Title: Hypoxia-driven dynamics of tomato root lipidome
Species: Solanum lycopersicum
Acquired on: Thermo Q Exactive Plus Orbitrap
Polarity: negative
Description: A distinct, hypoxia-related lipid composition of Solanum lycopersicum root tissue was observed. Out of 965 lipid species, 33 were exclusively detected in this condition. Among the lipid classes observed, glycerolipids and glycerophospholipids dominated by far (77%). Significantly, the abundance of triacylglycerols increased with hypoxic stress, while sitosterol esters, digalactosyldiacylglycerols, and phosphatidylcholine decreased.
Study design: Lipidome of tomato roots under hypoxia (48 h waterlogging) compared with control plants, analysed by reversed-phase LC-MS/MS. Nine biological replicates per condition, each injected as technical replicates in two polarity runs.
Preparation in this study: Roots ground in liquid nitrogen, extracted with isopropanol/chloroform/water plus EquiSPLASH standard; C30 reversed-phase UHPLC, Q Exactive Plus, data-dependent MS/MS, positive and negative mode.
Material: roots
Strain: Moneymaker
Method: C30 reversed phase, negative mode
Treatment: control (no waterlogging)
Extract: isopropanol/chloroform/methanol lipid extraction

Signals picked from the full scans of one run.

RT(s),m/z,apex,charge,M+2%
1000,101.9323,7.4e5,-,-
1000,259.9007,6.5e5,-,-
1000,198.8638,1.8e5,-,-
1000,844.6085,1.8e5,1,-
1000,202.8568,9.8e4,-,-
1002,144.9282,8.3e4,-,-
1004,749.5345,2.2e5,1,-
1004,115.9228,1.3e5,-,-
1004,158.9687,1.3e5,-,-
1004,158.9799,1.1e5,-,-
1005,118.9229,7.5e5,-,-
1005,114.9327,6.3e5,-,-
1005,115.9150,1.5e5,-,-
1005,257.9084,9.8e4,-,-
1007,130.9278,3.8e5,-,-
1010,956.6757,2.2e5,1,20
1010,112.9803,1.9e5,-,-
1010,115.9249,7.7e4,-,-
1012,112.9809,1.6e5,-,-
1015,643.1789,2.7e5,-,-
1016,768.5554,4.3e5,1,14
1016,597.1890,1.4e5,-,-
1016,521.3404,1.2e5,1,-
1016,629.1267,9.0e4,-,-
1016,930.6598,7.9e4,1,-
1018,118.9229,7.4e5,-,-
1018,112.9801,1.9e5,-,-
1018,783.5356,1.3e5,-,-
1020,100.9246,5.5e5,-,-
1020,113.0240,1.3e5,-,-
1020,159.0409,1.0e5,-,-
1020,559.3941,8.3e4,1,-
1021,115.9153,1.6e5,-,-
1021,158.9814,1.4e5,-,-
1021,784.5399,1.1e5,-,-
1023,730.5398,5.0e5,1,10
1023,513.3885,3.3e5,1,-
1024,749.4577,7.9e4,1,-
1026,703.4519,1.5e5,1,-
1026,158.9086,1.1e5,-,-
1028,844.6079,2.3e5,1,-
1028,987.6274,2.0e5,1,22
1028,115.9609,1.1e5,-,-
1029,160.9345,1.0e5,-,-
1031,641.4944,1.7e5,1,-
1031,119.9230,1.3e5,-,-
1031,144.9162,8.7e4,-,-
1032,856.6075,1.6e5,1,-
1034,756.5551,1.3e5,1,23
1036,832.6080,4.0e5,1,13
1036,613.4412,2.3e5,1,-
1036,439.0517,2.0e5,-,-
1037,112.9805,1.9e5,-,-
1037,801.5743,1.5e5,1,-
1037,100.9657,7.6e4,-,-
1039,794.5710,9.3e4,1,-
1039,190.9205,8.3e4,-,-
1039,180.9726,8.3e4,-,-
1039,112.9977,7.3e4,-,-
1040,100.9246,5.0e5,-,-
1042,199.8504,4.1e5,-,-
1044,130.9278,3.6e5,-,-
1044,112.9804,1.9e5,-,-
1044,115.9153,1.6e5,-,-
1044,814.5613,1.5e5,1,-
1044,158.9679,1.4e5,-,-
1044,115.9159,1.3e5,-,-
1044,116.9237,1.1e5,-,-
1044,144.9278,7.9e4,-,-
1044,144.8653,7.6e4,-,-
1045,145.9257,2.0e5,-,-
1045,112.9449,1.8e5,-,-
1045,115.8785,1.4e5,-,-
1045,116.8858,9.1e4,-,-
1047,112.9808,1.6e5,-,-
1048,114.9328,7.8e5,-,-
1048,789.4886,2.9e5,1,23
1050,160.9783,2.8e5,-,-
1050,501.3953,2.1e5,1,-
1050,113.0241,1.3e5,-,-
1050,827.5902,8.7e4,1,-
1050,116.9690,7.6e4,-,-
1052,625.4996,1.3e5,1,-
1052,144.9799,7.4e4,-,-
1053,130.9277,4.0e5,-,-
1053,144.9282,9.0e4,-,-
1055,115.9235,1.6e5,-,-
1055,158.9813,1.6e5,-,-
1055,304.8989,8.7e4,-,-
1058,112.9801,1.9e5,-,-
1060,100.9245,5.1e5,-,-
1060,798.5653,1.1e5,1,-
1061,130.9277,3.5e5,-,-
1061,118.9315,1.6e5,-,-
1061,200.8507,9.2e4,-,-
1061,116.9237,8.8e4,-,-
1063,471.3844,7.5e5,1,7
1063,756.5554,2.9e5,1,17
1064,112.9460,1.4e5,-,-
1064,115.8797,1.2e5,-,-
1064,159.0410,9.2e4,-,-
1064,116.8869,7.4e4,-,-
1066,114.9327,7.3e5,-,-
1066,613.4412,1.8e5,1,-
1068,100.9245,5.5e5,-,-
1069,768.5554,6.1e5,1,11
1069,115.9152,1.5e5,-,-
1071,165.0399,1.2e5,-,-
1071,627.4569,9.4e4,-,-
1071,744.5555,8.8e4,-,-
1072,117.9237,2.3e5,-,-
1072,239.0595,1.8e5,-,-
1072,112.9810,1.8e5,-,-
1072,116.9237,1.1e5,-,-
1072,313.0787,8.5e4,-,-
1074,827.5901,1.5e5,1,-
1074,417.8761,9.9e4,-,-
1076,112.9977,7.4e4,-,-
1079,100.9246,5.5e5,-,-
1079,112.9804,1.9e5,-,-
1080,832.6080,3.7e5,1,12
1082,113.0230,2.2e5,-,-
1082,115.9155,1.4e5,-,-
1083,130.9278,3.9e5,-,-
1083,756.5556,1.2e5,1,-
1083,654.5675,9.1e4,1,-
1088,176.9125,3.1e5,-,-
1090,130.9277,4.4e5,-,-
1090,341.8575,2.2e5,-,-
1090,158.9102,1.3e5,-,-
1090,196.8783,1.0e5,-,-
1092,293.1761,3.6e5,1,-
1092,256.9064,3.1e5,-,-
1092,260.8991,1.7e5,1,-
1092,158.9678,1.6e5,-,-
1092,158.9810,1.5e5,-,-
1092,736.4231,1.2e5,-,-
1092,975.6275,1.1e5,1,-
1092,116.9306,9.0e4,-,-
1092,168.8353,8.7e4,-,-
1092,637.5049,7.9e4,-,-
1093,101.9323,7.5e5,-,-
1093,136.8905,4.8e5,-,-
1093,135.8936,2.0e5,-,-
1093,681.5121,1.9e5,1,-
1093,170.8324,1.3e5,-,-
1093,104.1723,9.0e4,-,-
1093,340.8597,8.8e4,-,-
1095,118.9351,2.4e5,-,-
1095,102.9306,2.2e5,-,-
1095,274.8960,1.4e5,-,-
1095,116.9237,1.2e5,-,-
1095,144.9163,9.6e4,-,-
1096,809.5303,2.0e5,1,20
1096,115.9151,1.7e5,-,-
1096,974.6246,1.6e5,-,-
1096,855.5358,1.4e5,1,-
1096,814.6421,8.5e4,1,-
1098,860.6474,7.9e5,1,15
1098,117.9178,6.8e5,-,-
1098,783.5144,3.7e5,1,21
1098,829.5205,2.3e5,1,-
1101,932.6755,3.3e5,1,23
1101,158.9680,1.5e5,-,-
1101,714.5079,1.2e5,1,-
1101,840.5754,9.2e4,1,-
1103,527.4041,1.5e5,1,-
1107,303.8986,3.3e5,-,-
1107,113.0232,2.2e5,-,-
1107,112.9801,1.7e5,-,-
1107,115.9233,1.5e5,-,-
1109,130.9278,3.9e5,-,-
1109,158.9815,1.5e5,-,-
1111,115.9606,1.3e5,-,-
1111,159.0408,1.1e5,-,-
1112,115.8797,1.2e5,-,-
1112,144.9282,7.8e4,-,-
1114,747.5459,4.0e5,1,15
1114,771.5089,2.7e5,1,-
1114,115.9155,1.3e5,-,-
1114,727.4884,1.1e5,1,-
1114,911.7141,7.5e4,1,-
1115,100.9245,4.9e5,-,-
1115,725.5192,4.0e5,1,10
1117,158.9691,1.2e5,-,-
1117,744.5557,1.1e5,-,-
1117,627.4569,1.0e5,-,-
1119,701.4721,1.3e5,1,-
1119,628.4602,7.4e4,-,-
1120,858.6233,6.3e5,1,13
1120,112.9445,1.5e5,-,-
1120,115.8784,1.3e5,-,-
1127,113.0239,2.1e5,-,-
1128,844.6520,1.5e5,1,-
1130,609.5579,2.7e5,1,-
1130,134.9205,2.1e5,-,-
1130,158.9816,1.3e5,-,-
1130,723.5355,1.1e5,1,-
1130,158.9109,9.7e4,-,-
1130,144.9281,8.7e4,-,-
1133,100.9245,5.2e5,-,-
1133,144.9767,2.9e5,-,-
1133,100.9659,9.5e4,-,-
1135,133.9224,8.0e5,-,-
1135,145.9301,5.3e5,-,-
1135,112.9801,2.3e5,-,-
1135,128.9273,2.2e5,-,-
1135,101.9227,1.9e5,-,-
1135,146.9380,1.2e5,-,-
1135,228.8535,8.2e4,-,-
1135,116.9691,8.2e4,-,-
1136,114.9327,7.7e5,-,-
1136,874.6631,2.1e5,1,23
1136,115.9154,1.7e5,-,-
1136,115.9607,1.3e5,-,-
1138,115.9243,1.3e5,-,-
1138,280.8985,7.9e4,-,-
1138,307.9044,7.7e4,-,-
1139,112.9454,2.0e5,-,-
1139,115.8788,1.4e5,-,-
1139,158.9831,1.3e5,-,-
1139,145.0859,1.2e5,-,-
1139,144.9281,7.6e4,-,-
1139,144.8657,7.4e4,-,-
1141,782.5709,1.9e5,-,-
1141,116.9237,9.5e4,-,-
1141,170.8324,8.1e4,-,-
1143,627.4569,6.6e5,1,7
1143,130.9278,3.8e5,-,-
1143,673.4623,1.4e5,1,-
1143,159.0410,1.1e5,-,-
1144,343.8529,7.9e4,-,-
1146,158.9090,1.2e5,-,-
1147,100.9246,5.5e5,-,-
1147,842.6366,4.3e5,1,16
1147,158.9814,1.3e5,-,-
1147,115.9156,1.3e5,-,-
1149,130.9278,3.6e5,-,-
1149,939.6812,1.5e5,1,24
1149,796.5867,1.1e5,1,-
1149,956.6129,7.4e4,1,-
1152,134.9206,2.4e5,-,-
1154,165.0400,1.2e5,-,-
1155,919.5013,8.1e4,-,-
1157,782.5616,1.0e5,1,-
1159,239.0595,1.6e5,-,-
1159,668.5839,1.3e5,1,-
1159,736.5715,9.8e4,1,-
1159,737.5301,8.4e4,1,-
1160,313.0787,1.4e5,-,-
1162,134.8937,7.0e5,-,-
1162,134.9206,2.2e5,-,-
1162,112.9875,2.0e5,-,-
1162,116.8861,8.9e4,-,-
1165,100.9245,5.2e5,-,-
1165,116.9238,1.2e5,-,-
1165,875.6659,8.3e4,-,-
1167,130.9277,3.8e5,-,-
1167,116.9688,8.8e4,-,-
1168,114.9327,6.3e5,-,-
1168,115.9150,1.6e5,-,-
1168,158.9675,1.4e5,-,-
1168,119.9230,1.3e5,-,-
1168,101.9400,1.3e5,-,-
1168,144.9163,9.0e4,-,-
1170,874.6637,1.6e5,-,-
1173,144.9283,7.7e4,-,-
1175,158.9813,1.4e5,-,-
1176,766.5818,7.0e5,1,12
1176,812.5719,6.3e5,1,21
1176,884.6392,2.8e5,1,13
1176,798.5201,8.1e4,1,-
1178,698.5946,6.1e5,1,13
1178,130.9277,3.5e5,-,-
1178,112.9457,1.8e5,-,-
1178,115.8791,1.3e5,-,-
1178,437.2058,8.9e4,-,-
1179,100.9245,5.0e5,-,-
1181,541.4198,2.3e5,1,-
1183,121.0282,2.3e5,-,-
1183,842.5917,2.2e5,1,17
1183,158.9675,1.4e5,-,-
1183,161.8930,9.6e4,-,-
1183,144.9165,8.6e4,-,-
1184,114.9327,6.7e5,-,-
1184,134.9206,2.1e5,-,-
1184,671.5474,1.7e5,1,-
1184,182.9878,1.5e5,-,-
1184,115.9154,1.4e5,-,-
1186,641.4725,9.9e4,-,-
1187,112.9805,2.0e5,-,-
1187,112.9976,9.4e4,-,-
1189,113.0231,2.4e5,-,-
1191,872.6392,2.8e5,1,16
1191,159.0407,1.1e5,-,-
1192,772.5178,9.5e4,-,-
1192,180.9725,8.7e4,-,-
1194,115.9154,1.4e5,-,-
1194,817.5199,9.0e4,1,-
1194,856.6527,8.8e4,1,-
1195,104.6348,8.0e4,-,-
1197,771.5144,2.0e5,-,-
1197,826.5973,1.6e5,1,-
1197,158.9815,1.5e5,-,-
1199,100.9245,5.0e5,-,-
1199,159.0389,1.3e5,-,-
1199,116.9678,8.8e4,-,-
1200,130.9278,3.6e5,-,-
1200,159.9817,7.3e4,-,-
1202,998.7222,1.3e5,1,-
1203,784.5866,2.4e5,1,18
1205,115.9153,1.4e5,-,-
1208,158.9674,1.2e5,-,-
1208,115.9606,1.1e5,-,-
1211,729.5039,1.2e5,1,-
1211,775.5092,9.4e4,-,-
1213,113.9251,7.7e5,-,-
1213,841.5779,8.5e4,-,-
1213,144.9284,7.6e4,-,-
1216,100.9245,5.4e5,-,-
1216,134.9206,2.1e5,-,-
1216,112.9455,1.8e5,-,-
1216,113.0242,1.3e5,-,-
1218,641.4727,9.9e4,-,-
1218,112.9977,7.6e4,-,-
1219,112.9803,2.1e5,-,-
1219,860.6390,8.3e4,-,-
1221,158.9676,1.5e5,-,-
1221,499.4163,8.0e4,-,-
1223,780.5980,1.4e5,-,-
1224,213.9102,3.7e5,1,-
1224,334.8548,2.5e5,-,-
1224,156.8939,1.4e5,-,-
1224,826.5879,1.1e5,1,-
1224,341.2398,7.8e4,-,-
1226,114.9327,7.9e5,-,-
1226,130.9278,4.5e5,-,-
1226,162.8924,2.3e5,-,-
1226,117.9237,2.0e5,-,-
1226,712.6105,1.6e5,1,-
1226,214.9088,1.1e5,-,-
1226,144.8657,7.9e4,-,-
1226,280.8984,7.4e4,-,-
1227,190.8876,2.7e5,-,-
1227,333.8560,2.5e5,-,-
1227,221.8784,2.3e5,-,-
1227,330.8571,2.2e5,-,-
1227,187.8881,1.8e5,-,-
1227,115.9151,1.6e5,-,-
1227,184.8890,1.6e5,-,-
1227,118.9315,1.4e5,-,-
1227,115.9405,1.0e5,-,-
1227,655.4878,9.3e4,-,-
1227,290.8658,9.2e4,-,-
1227,144.9163,9.0e4,-,-
1227,158.8922,8.9e4,-,-
1229,222.8778,5.9e5,-,-
1229,219.8782,4.3e5,-,-
1229,336.8558,3.7e5,1,40
1229,216.8792,3.5e5,-,-
1229,224.8799,2.8e5,-,-
1229,415.2241,2.1e5,-,-
1229,335.8562,2.1e5,-,-
1229,210.9159,1.8e5,-,-
1229,160.8916,1.5e5,-,-
1229,188.8870,1.5e5,-,-
1229,332.8551,1.4e5,-,-
1229,159.8929,1.4e5,-,-
1229,212.8491,1.3e5,-,-
1229,196.8783,1.0e5,-,-
1229,192.8897,1.0e5,-,-
1229,164.8945,9.9e4,-,-
1229,150.8885,8.6e4,-,-
1229,210.8482,8.3e4,-,-
1229,144.9279,8.2e4,-,-
1229,583.1369,8.1e4,-,-
1229,242.9057,8.0e4,-,-
1229,162.0246,7.7e4,-,-
1229,246.8237,7.6e4,-,-
1229,206.8503,7.6e4,-,-
1229,209.8493,7.4e4,-,-
1231,101.9323,7.6e5,1,-
1231,220.8771,4.4e5,-,-
1231,134.9206,2.7e5,-,-
1231,218.8775,2.6e5,-,-
1231,135.8937,1.6e5,-,-
1231,842.6718,1.5e5,1,-
1231,274.8959,1.4e5,-,-
1231,189.8883,1.1e5,-,-
1231,956.6655,8.3e4,-,-
1232,142.9279,7.0e5,-,-
1232,157.9000,2.3e5,-,-
1232,782.5248,1.4e5,1,-
1232,636.5917,1.2e5,-,-
1232,186.8873,1.1e5,-,-
1234,160.9174,4.6e5,-,-
1234,115.9236,1.6e5,-,-
1234,116.9315,1.2e5,-,-
1235,131.9144,3.3e5,1,-
1235,577.4992,2.3e5,1,-
